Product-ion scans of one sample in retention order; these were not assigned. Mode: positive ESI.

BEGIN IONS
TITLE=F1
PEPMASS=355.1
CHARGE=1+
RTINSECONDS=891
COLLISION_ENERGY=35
261.0 2
267.0 100
285.0 14
336.9 11
339.1 4
END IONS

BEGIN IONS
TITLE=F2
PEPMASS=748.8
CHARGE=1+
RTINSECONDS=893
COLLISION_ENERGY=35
545.1 18
560.9 8
611.9 38
612.8 100
633.8 46
634.8 54
652.1 13
653.7 25
654.7 64
672.6 14
702.2 10
702.9 11
705.1 13
713.0 14
727.7 10
729.8 41
730.7 90
732.9 8
END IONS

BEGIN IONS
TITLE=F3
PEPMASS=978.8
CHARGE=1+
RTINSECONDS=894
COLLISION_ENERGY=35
560.3 8
561.0 44
576.8 9
696.8 14
705.7 5
838.8 6
842.1 31
842.9 100
859.7 7
863.7 14
864.5 48
878.7 5
883.2 11
884.8 15
932.0 7
945.1 5
960.5 28
961.3 5
END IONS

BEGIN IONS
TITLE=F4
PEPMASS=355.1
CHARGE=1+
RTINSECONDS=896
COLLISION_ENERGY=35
267.0 100
285.1 12
336.8 11
337.8 2
339.0 4
END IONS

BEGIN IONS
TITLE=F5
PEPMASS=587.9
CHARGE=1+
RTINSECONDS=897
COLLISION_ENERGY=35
451.0 8
451.9 13
473.9 28
491.7 6
493.0 21
494.0 34
494.8 4
502.2 5
541.9 5
543.1 6
543.8 4
551.7 9
567.2 6
568.7 19
569.8 100
571.0 56
578.5 5
588.2 34
END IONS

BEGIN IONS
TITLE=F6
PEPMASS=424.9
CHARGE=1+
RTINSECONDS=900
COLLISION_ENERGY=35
158.9 100
288.9 4
310.1 3
311.1 4
328.4 3
330.8 26
380.1 2
389.0 3
404.9 7
405.9 13
406.9 39
407.8 12
424.8 8
END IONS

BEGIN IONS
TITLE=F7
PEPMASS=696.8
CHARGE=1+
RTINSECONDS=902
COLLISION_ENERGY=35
560.8 100
578.2 2
581.9 3
582.8 10
602.1 6
602.8 24
678.0 3
678.8 15
679.7 4
696.7 5
END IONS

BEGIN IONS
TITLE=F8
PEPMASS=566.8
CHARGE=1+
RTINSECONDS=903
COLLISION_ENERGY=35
430.9 100
452.1 4
453.0 13
470.8 3
472.8 34
520.9 2
546.7 3
548.0 14
548.8 39
549.7 6
566.8 5
END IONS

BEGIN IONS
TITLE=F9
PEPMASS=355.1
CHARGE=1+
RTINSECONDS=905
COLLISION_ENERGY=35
260.9 3
267.0 100
285.0 11
336.9 10
339.2 3
354.9 2
END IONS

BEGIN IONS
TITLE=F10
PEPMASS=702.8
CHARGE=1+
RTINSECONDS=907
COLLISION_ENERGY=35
294.9 10
430.9 4
565.6 7
566.8 100
584.7 4
588.3 11
588.9 14
606.3 5
606.9 4
608.8 29
622.9 4
626.4 3
665.9 4
666.9 8
684.0 14
684.8 35
685.8 6
702.7 8
END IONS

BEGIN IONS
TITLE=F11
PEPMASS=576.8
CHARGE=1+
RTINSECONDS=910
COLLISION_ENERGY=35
439.9 8
441.0 18
461.8 11
462.8 50
480.7 9
481.9 5
482.9 48
487.1 3
513.9 7
530.8 4
535.4 4
539.0 4
541.0 5
556.7 7
557.6 10
558.8 100
559.8 14
576.7 18
END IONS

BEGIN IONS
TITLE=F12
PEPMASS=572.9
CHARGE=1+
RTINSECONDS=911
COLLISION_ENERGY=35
436.8 57
440.8 3
457.9 7
459.0 38
476.9 4
478.3 12
479.0 19
496.5 3
498.9 3
527.2 3
528.9 4
536.8 5
551.9 5
552.9 9
554.0 16
554.9 100
555.9 18
572.7 14
END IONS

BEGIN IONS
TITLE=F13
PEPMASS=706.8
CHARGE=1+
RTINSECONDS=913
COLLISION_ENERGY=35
498.9 7
561.0 5
570.0 16
571.0 43
574.8 6
590.8 5
592.1 33
592.8 100
610.9 8
612.9 67
630.0 7
631.0 11
668.4 5
670.7 12
687.9 20
688.8 51
689.8 6
706.4 8
END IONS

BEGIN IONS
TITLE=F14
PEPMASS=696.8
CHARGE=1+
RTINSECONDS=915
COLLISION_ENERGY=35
560.2 9
560.9 100
582.0 4
582.8 11
600.6 3
602.8 30
661.0 3
678.1 3
678.8 26
679.7 4
696.6 4
END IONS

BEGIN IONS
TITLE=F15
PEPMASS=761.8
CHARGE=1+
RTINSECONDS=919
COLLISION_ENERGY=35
540.7 9
624.7 80
625.8 41
628.7 14
646.8 74
647.7 79
664.6 11
665.8 14
666.8 15
667.8 41
715.8 8
717.6 14
724.9 17
742.2 9
742.9 100
743.7 88
744.9 8
761.7 16
END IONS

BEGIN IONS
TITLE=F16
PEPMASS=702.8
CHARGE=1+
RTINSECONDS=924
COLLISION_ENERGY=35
294.8 8
430.9 5
566.0 18
566.9 100
587.6 15
588.9 44
606.0 5
608.1 11
608.9 30
616.7 3
639.9 9
666.5 7
667.2 5
672.3 4
682.7 3
684.1 19
684.8 50
702.6 7
END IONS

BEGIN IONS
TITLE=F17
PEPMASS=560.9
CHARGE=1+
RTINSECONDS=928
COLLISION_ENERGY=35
159.0 9
424.9 28
446.2 11
446.9 28
465.1 7
466.2 20
467.0 49
483.5 7
484.6 8
514.7 6
517.2 9
520.0 6
523.6 5
524.8 15
541.4 10
542.7 100
543.9 18
560.9 15
END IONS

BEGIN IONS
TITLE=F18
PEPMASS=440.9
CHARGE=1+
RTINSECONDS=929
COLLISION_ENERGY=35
159.0 53
305.0 8
325.8 11
327.1 5
343.8 7
346.1 9
347.0 18
355.1 6
394.0 4
394.9 6
396.1 5
397.1 6
404.0 5
404.9 14
421.8 86
422.8 100
423.9 21
441.1 4
END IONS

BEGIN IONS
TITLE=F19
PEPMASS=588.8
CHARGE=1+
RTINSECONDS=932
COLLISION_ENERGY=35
432.1 5
452.7 28
456.9 6
474.2 18
475.0 52
492.9 5
494.1 7
495.0 45
512.7 5
535.0 7
542.6 5
544.8 8
552.9 23
568.9 7
570.1 23
570.8 100
571.6 20
588.8 18
END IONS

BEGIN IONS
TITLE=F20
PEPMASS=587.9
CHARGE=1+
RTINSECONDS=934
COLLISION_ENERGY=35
450.9 11
451.9 11
473.0 12
473.9 27
490.8 6
492.0 8
493.2 23
494.0 24
494.8 5
542.0 6
543.9 5
546.8 4
552.0 7
567.8 5
569.2 50
570.0 100
570.9 68
587.8 28
END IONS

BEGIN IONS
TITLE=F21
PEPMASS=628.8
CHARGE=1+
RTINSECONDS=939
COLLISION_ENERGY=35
425.0 70
492.0 43
493.0 34
513.9 70
514.9 34
532.2 14
533.8 23
534.8 75
542.9 13
583.9 13
585.0 10
591.9 26
592.7 13
605.5 14
609.8 95
610.9 100
611.7 10
628.6 17
END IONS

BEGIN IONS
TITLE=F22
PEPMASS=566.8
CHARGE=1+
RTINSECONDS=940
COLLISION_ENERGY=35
430.9 100
451.8 4
452.8 19
470.6 2
471.7 5
472.9 35
490.5 3
511.0 2
522.5 2
523.3 2
528.3 2
530.7 8
546.7 4
548.1 17
548.9 53
549.8 8
557.2 2
566.8 7
END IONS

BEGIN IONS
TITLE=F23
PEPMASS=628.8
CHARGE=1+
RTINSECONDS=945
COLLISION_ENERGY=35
424.9 50
490.8 7
492.1 24
493.0 17
513.8 50
514.9 47
531.1 8
533.7 26
534.9 64
552.5 11
583.1 7
584.0 17
585.0 9
592.3 14
608.0 13
609.8 71
610.9 100
628.7 17
END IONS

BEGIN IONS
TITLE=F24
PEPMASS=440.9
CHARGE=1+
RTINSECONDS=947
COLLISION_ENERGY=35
159.0 52
304.0 10
325.8 25
327.0 10
344.0 9
345.7 10
346.9 27
354.7 6
396.0 10
397.4 8
403.1 6
404.0 7
404.9 17
420.8 19
421.9 78
422.9 100
423.8 28
440.9 6
END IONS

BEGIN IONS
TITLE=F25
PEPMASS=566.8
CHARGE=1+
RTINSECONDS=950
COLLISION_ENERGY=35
430.9 100
452.0 8
453.0 21
470.9 3
472.7 40
478.0 2
489.5 4
490.2 2
519.6 2
522.0 3
523.0 2
530.7 8
546.6 6
547.9 20
548.8 58
549.8 6
557.2 2
566.9 9
END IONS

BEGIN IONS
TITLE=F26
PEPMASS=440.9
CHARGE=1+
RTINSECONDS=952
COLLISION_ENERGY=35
158.9 50
304.0 5
305.0 7
325.9 15
327.0 9
346.1 10
347.1 11
369.5 6
396.0 7
397.0 6
398.0 5
402.3 5
404.9 6
420.0 4
421.8 64
422.9 100
424.0 17
440.7 11
END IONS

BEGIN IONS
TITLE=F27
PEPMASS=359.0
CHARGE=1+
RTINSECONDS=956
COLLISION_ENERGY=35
264.9 5
268.5 6
269.2 6
270.0 10
271.0 4
279.0 6
318.1 3
322.9 3
327.0 3
339.1 4
340.9 100
341.9 5
358.8 10
END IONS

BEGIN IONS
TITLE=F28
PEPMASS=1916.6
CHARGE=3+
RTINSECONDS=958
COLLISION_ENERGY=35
1492.7 29
1582.4 57
1829.4 15
1871.6 84
1879.7 100
1880.6 13
1887.3 80
1896.9 86
END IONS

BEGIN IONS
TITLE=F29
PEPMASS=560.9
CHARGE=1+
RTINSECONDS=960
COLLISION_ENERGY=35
158.9 4
425.0 22
446.4 11
447.0 19
465.9 8
466.8 61
472.2 5
513.9 4
515.0 8
516.0 6
516.9 4
519.7 5
524.3 5
525.1 9
541.2 6
542.8 100
543.9 8
560.8 12
END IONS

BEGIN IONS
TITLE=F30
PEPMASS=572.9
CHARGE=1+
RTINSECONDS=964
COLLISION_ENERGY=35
301.0 4
437.0 40
457.9 5
459.0 76
476.6 7
478.3 9
479.0 33
505.4 4
514.7 3
527.9 5
529.0 6
534.9 4
536.3 5
537.0 11
553.1 5
554.7 100
555.7 24
572.6 8
END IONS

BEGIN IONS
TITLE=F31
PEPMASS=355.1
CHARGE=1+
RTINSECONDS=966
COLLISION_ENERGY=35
267.1 100
285.0 11
336.9 13
339.1 4
END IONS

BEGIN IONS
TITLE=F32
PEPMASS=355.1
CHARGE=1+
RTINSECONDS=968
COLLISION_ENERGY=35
266.9 100
285.1 12
336.7 13
338.0 3
339.1 4
355.0 3
END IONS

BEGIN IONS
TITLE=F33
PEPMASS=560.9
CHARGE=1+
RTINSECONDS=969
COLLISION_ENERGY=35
424.3 8
425.0 26
446.7 29
447.4 5
464.9 6
466.1 16
466.8 66
515.3 7
516.9 5
517.8 5
524.1 6
524.9 26
531.5 5
541.0 10
542.1 24
542.9 100
543.9 13
560.9 5
END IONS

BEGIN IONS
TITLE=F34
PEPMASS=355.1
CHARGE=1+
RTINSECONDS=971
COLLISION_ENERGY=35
261.0 2
267.0 100
284.9 11
336.9 12
337.9 2
339.1 5
END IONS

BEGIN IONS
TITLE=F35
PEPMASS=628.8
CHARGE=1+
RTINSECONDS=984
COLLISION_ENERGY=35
425.0 38
491.9 48
493.0 58
513.9 65
514.9 23
532.0 14
533.3 23
534.2 25
534.9 88
591.2 20
592.2 23
593.0 14
608.3 13
609.3 51
610.0 100
611.0 88
611.8 22
628.8 15
END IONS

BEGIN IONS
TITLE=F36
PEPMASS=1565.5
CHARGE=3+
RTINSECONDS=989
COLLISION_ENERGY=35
802.8 8
820.5 9
1142.4 8
1178.8 17
1316.5 17
1358.8 19
1404.3 94
1504.6 16
1525.9 58
1530.0 47
1535.3 22
1537.9 19
1547.6 100
1548.6 17
1898.9 57
END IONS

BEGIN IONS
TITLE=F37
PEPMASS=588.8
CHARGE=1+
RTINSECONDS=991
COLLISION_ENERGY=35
451.8 5
452.9 16
473.9 22
475.0 65
493.9 5
494.8 31
535.0 7
542.8 5
544.4 11
545.2 5
552.0 6
552.8 15
553.9 4
568.8 7
570.2 34
570.9 100
571.9 15
588.8 19
END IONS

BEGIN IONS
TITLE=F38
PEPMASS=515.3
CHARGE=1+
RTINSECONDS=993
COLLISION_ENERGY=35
175.2 38
242.1 22
257.1 39
271.1 9
274.2 14
341.2 17
367.2 9
368.0 12
379.9 8
385.2 11
401.1 11
420.9 28
421.9 19
478.8 9
480.4 32
481.4 46
497.0 100
498.2 88
END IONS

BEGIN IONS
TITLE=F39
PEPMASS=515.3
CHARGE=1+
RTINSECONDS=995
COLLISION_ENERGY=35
158.2 12
175.1 33
225.0 10
242.1 39
257.2 57
274.2 11
341.3 14
367.3 15
401.0 18
420.8 24
421.9 16
479.0 9
480.3 39
481.3 56
496.3 18
497.0 69
497.8 48
498.4 100
END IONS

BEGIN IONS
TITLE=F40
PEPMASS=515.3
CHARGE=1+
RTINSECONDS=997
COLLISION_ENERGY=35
158.1 16
175.1 49
225.1 13
242.2 45
257.2 70
274.3 17
341.3 23
367.4 17
380.0 10
385.3 12
402.3 10
420.8 15
421.9 13
480.4 38
481.4 51
496.8 76
497.7 62
498.4 100
END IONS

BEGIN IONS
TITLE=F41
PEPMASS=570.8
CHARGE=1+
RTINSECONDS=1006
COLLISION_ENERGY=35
434.1 7
434.9 14
456.3 15
457.0 29
474.8 11
476.0 12
476.9 42
510.3 66
511.3 11
524.9 8
534.1 8
534.9 17
551.3 9
552.1 50
552.9 100
553.9 29
562.0 7
570.7 10
END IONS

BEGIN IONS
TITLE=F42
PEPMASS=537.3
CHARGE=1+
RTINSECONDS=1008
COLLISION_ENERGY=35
381.2 20
400.9 2
423.1 3
442.8 5
443.8 2
476.8 7
477.4 37
478.5 2
519.2 100
520.3 7
END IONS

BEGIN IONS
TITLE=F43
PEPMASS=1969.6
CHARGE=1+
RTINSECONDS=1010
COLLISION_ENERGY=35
977.3 12
1157.7 8
1338.7 20
1626.7 26
1644.4 21
1806.7 23
1825.8 7
1857.2 58
1893.8 47
1915.0 87
1926.6 21
1927.8 100
1930.9 65
1939.9 83
1941.1 13
1944.0 63
1949.6 75
END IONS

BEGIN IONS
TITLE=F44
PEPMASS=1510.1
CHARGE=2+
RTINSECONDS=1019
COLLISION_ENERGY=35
886.7 13
1101.2 14
1173.8 19
1225.3 27
1260.7 35
1291.8 22
1395.9 16
1442.3 31
1446.4 53
1449.1 12
1456.9 90
1461.0 80
1481.5 43
1491.5 52
1492.2 100
1492.8 88
1542.5 55
1999.9 32
END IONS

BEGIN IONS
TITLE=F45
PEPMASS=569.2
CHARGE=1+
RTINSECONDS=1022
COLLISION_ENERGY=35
328.1 2
432.9 5
454.9 15
472.8 2
474.8 6
509.2 100
525.1 2
531.0 2
532.2 3
532.9 4
533.9 2
550.3 6
551.0 31
552.0 6
560.0 4
END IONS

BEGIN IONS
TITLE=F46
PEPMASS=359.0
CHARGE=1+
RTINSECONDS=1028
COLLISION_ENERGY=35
264.6 4
268.2 4
269.1 9
270.2 10
271.2 4
279.0 5
314.8 3
322.2 4
323.0 6
327.0 6
329.1 3
339.0 3
340.9 100
342.0 5
358.7 8
END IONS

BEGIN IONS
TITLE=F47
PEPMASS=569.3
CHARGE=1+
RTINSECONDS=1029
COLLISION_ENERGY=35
328.2 2
432.8 2
454.8 11
472.7 4
474.8 3
475.8 2
509.2 100
533.0 2
550.3 6
551.1 30
552.0 5
560.3 2
END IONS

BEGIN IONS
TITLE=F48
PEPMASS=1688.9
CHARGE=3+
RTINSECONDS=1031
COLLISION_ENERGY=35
1434.1 16
1552.2 21
1574.1 13
1616.6 56
1625.5 24
1627.9 23
1634.1 64
1639.8 66
1649.2 81
1657.6 84
1662.5 100
1663.2 42
1665.3 29
END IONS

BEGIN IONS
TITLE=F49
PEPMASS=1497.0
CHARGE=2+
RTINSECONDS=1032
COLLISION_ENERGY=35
621.5 6
1216.8 13
1360.5 35
1373.4 13
1376.8 69
1445.8 5
1452.5 40
1467.0 47
1469.8 30
1473.1 25
1475.7 46
1478.6 100
1479.5 72
1485.3 35
1805.0 8
1962.1 29
END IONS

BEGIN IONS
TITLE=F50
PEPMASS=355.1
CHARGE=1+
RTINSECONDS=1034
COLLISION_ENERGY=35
267.0 100
285.0 12
336.9 21
337.9 3
339.1 4
354.8 3
END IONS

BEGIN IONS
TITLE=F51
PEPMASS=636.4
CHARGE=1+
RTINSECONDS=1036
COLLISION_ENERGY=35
395.4 11
499.9 4
508.5 100
521.8 10
523.0 3
538.6 2
541.7 7
542.9 4
574.2 2
592.6 2
599.9 3
600.8 2
617.8 16
618.5 22
619.4 6
END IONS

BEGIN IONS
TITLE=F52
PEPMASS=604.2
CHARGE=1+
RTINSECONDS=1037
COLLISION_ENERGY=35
468.0 14
471.9 17
490.0 35
508.1 49
509.7 45
510.8 15
527.4 10
543.2 77
544.3 100
550.2 11
561.3 20
566.0 11
568.0 60
583.4 31
585.4 50
586.0 71
586.8 54
594.6 15
END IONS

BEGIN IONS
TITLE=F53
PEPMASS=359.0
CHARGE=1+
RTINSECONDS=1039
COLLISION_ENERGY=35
264.9 5
268.0 4
269.1 5
270.1 5
278.9 3
287.0 2
296.9 2
315.0 3
323.0 2
327.0 5
329.2 4
338.8 4
340.4 14
341.0 100
342.1 5
344.7 2
358.9 5
END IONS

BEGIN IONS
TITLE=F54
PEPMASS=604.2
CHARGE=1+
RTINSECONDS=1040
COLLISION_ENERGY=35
422.9 13
471.7 18
489.7 48
507.3 11
508.1 38
509.9 30
511.0 16
543.3 63
544.3 100
550.1 14
561.2 16
567.3 19
568.2 45
583.5 12
584.6 21
585.6 84
586.5 89
594.6 10
END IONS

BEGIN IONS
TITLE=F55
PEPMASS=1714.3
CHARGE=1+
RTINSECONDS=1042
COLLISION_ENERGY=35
1566.6 21
1644.3 17
1645.3 15
1649.8 12
1671.9 27
1675.1 28
1677.4 11
1678.2 19
1679.0 44
1681.7 100
1685.0 49
1686.7 5
1690.4 22
1691.9 66
END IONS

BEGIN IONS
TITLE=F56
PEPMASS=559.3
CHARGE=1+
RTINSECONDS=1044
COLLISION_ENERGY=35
219.1 5
258.2 2
303.1 3
335.2 2
428.3 4
440.3 18
444.8 3
464.8 3
479.3 4
481.2 2
499.3 100
500.4 2
517.3 11
521.1 2
524.3 3
539.3 2
541.2 15
542.3 4
END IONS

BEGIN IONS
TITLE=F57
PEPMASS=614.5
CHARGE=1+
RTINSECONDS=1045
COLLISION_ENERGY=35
337.2 22
355.3 24
373.2 13
440.4 18
450.4 16
468.5 93
477.7 13
486.3 49
499.9 25
519.8 39
520.8 11
554.2 27
572.4 15
576.3 11
578.0 17
584.4 12
595.9 100
596.7 99
END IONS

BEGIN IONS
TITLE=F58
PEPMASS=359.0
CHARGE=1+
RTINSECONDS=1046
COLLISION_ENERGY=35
264.6 5
268.0 3
269.1 8
270.1 10
271.0 3
279.0 5
287.1 4
322.9 6
324.1 2
327.0 3
331.2 4
339.1 3
340.4 20
341.0 100
341.9 9
343.0 4
344.9 3
350.4 5
END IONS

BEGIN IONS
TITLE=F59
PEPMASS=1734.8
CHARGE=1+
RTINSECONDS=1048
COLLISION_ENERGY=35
1661.8 45
1689.6 12
1692.8 67
1702.4 45
1706.5 75
1707.1 13
1708.7 100
1716.5 57
1718.1 12
1723.8 19
END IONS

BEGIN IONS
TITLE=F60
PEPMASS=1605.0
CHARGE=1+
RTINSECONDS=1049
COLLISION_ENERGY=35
1025.8 5
1174.6 7
1567.3 70
1573.5 45
1574.7 12
1575.7 15
1576.6 19
1578.2 76
1579.4 82
1580.2 31
1581.5 64
1587.0 100
1588.1 76
END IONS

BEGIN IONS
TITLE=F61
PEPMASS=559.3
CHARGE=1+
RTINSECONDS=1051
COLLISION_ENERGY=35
219.1 3
303.3 3
318.1 2
428.3 4
440.2 16
444.8 3
464.8 3
479.3 4
499.3 100
517.3 12
524.3 2
539.1 2
540.4 2
541.2 10
542.2 6
END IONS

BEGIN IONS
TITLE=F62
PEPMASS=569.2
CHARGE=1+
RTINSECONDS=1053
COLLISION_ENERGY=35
328.1 3
455.0 6
508.2 8
509.2 100
532.9 2
550.3 2
551.1 21
551.9 5
END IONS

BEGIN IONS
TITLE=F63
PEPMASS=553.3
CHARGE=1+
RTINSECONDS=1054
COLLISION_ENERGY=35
397.2 2
417.0 2
422.4 22
425.0 2
438.4 15
458.8 3
482.2 3
493.3 100
509.2 3
511.4 3
517.0 3
518.2 12
534.6 15
535.3 9
536.2 31
END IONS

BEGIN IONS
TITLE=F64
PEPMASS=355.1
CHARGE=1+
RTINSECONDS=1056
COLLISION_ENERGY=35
260.9 2
266.9 100
284.9 14
310.9 3
336.4 6
337.0 19
337.8 4
339.2 3
354.8 2
END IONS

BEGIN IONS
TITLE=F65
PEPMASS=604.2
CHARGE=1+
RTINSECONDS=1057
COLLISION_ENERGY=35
422.8 8
489.8 25
508.2 38
509.8 18
510.8 10
543.2 46
544.2 80
550.1 17
559.9 9
561.2 9
567.2 10
568.2 49
583.3 20
584.4 11
585.2 11
586.1 100
587.2 13
595.0 7
END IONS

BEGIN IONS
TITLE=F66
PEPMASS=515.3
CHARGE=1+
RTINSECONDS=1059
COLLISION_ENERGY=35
158.0 10
175.1 47
214.1 8
225.1 13
242.0 45
257.1 70
271.1 10
274.2 20
341.1 19
367.2 13
368.2 11
382.3 8
385.3 11
480.4 42
481.4 65
496.8 8
497.6 28
498.4 100
END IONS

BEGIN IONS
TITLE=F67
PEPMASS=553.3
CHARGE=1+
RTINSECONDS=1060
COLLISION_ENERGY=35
397.2 2
422.3 28
438.3 10
439.0 2
458.9 6
459.9 2
482.3 2
493.2 100
509.3 4
511.3 4
517.0 3
518.4 17
523.6 2
534.2 3
535.0 19
536.1 37
END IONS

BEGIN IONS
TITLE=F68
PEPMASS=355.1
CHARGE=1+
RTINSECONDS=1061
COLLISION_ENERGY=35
267.0 100
284.4 3
285.1 14
336.2 3
337.0 22
338.0 2
339.1 3
354.9 3
END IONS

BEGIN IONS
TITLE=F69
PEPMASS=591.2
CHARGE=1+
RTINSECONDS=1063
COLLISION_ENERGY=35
477.0 4
496.9 4
531.3 100
546.2 7
547.2 3
549.1 3
555.0 3
572.2 3
573.1 18
573.9 4
END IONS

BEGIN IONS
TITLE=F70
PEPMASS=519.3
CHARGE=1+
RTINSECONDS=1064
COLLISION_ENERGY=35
383.0 3
404.9 7
424.8 6
426.0 3
447.3 4
474.0 2
475.0 3
477.3 100
483.1 8
484.3 3
500.2 8
501.0 33
501.9 11
502.8 2
509.7 4
519.5 4
END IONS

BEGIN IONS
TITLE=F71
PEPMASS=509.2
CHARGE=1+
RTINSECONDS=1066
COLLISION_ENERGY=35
268.1 19
347.2 8
379.2 7
395.2 31
397.2 8
415.0 8
423.6 21
424.3 44
437.2 11
438.3 72
448.2 10
473.0 10
474.2 13
481.4 7
490.4 33
491.1 100
492.2 51
499.6 8
END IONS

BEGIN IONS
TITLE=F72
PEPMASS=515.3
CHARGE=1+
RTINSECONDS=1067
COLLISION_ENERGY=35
158.1 7
175.0 46
214.1 7
225.1 14
242.0 40
257.1 67
271.2 9
274.2 17
341.1 20
367.3 10
368.2 9
382.2 7
385.3 11
463.3 7
480.3 45
481.3 61
497.3 29
498.3 100
END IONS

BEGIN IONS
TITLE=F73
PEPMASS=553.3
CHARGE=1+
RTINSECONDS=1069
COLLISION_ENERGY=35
422.2 27
438.3 12
458.9 3
482.4 2
493.3 100
509.2 3
511.3 4
516.9 3
518.2 17
523.3 3
534.1 3
535.1 24
536.4 29
544.2 2
END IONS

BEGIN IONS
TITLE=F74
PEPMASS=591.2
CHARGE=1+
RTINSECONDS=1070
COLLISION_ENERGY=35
476.9 4
496.9 5
531.1 100
546.2 8
547.2 5
549.3 4
553.3 3
554.4 2
555.1 4
573.1 22
END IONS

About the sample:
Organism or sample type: Homo sapiens
Mass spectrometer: Thermo LTQ XL
This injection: material: sweat; treatment: exercise on treadmill; fraction: gel slice 13; method: gel loaded with 175ug_Peptide; chromatography: Reversed phase; Easy-Spray PepMap 50µm x 150µm, 100Å, 2µm
Data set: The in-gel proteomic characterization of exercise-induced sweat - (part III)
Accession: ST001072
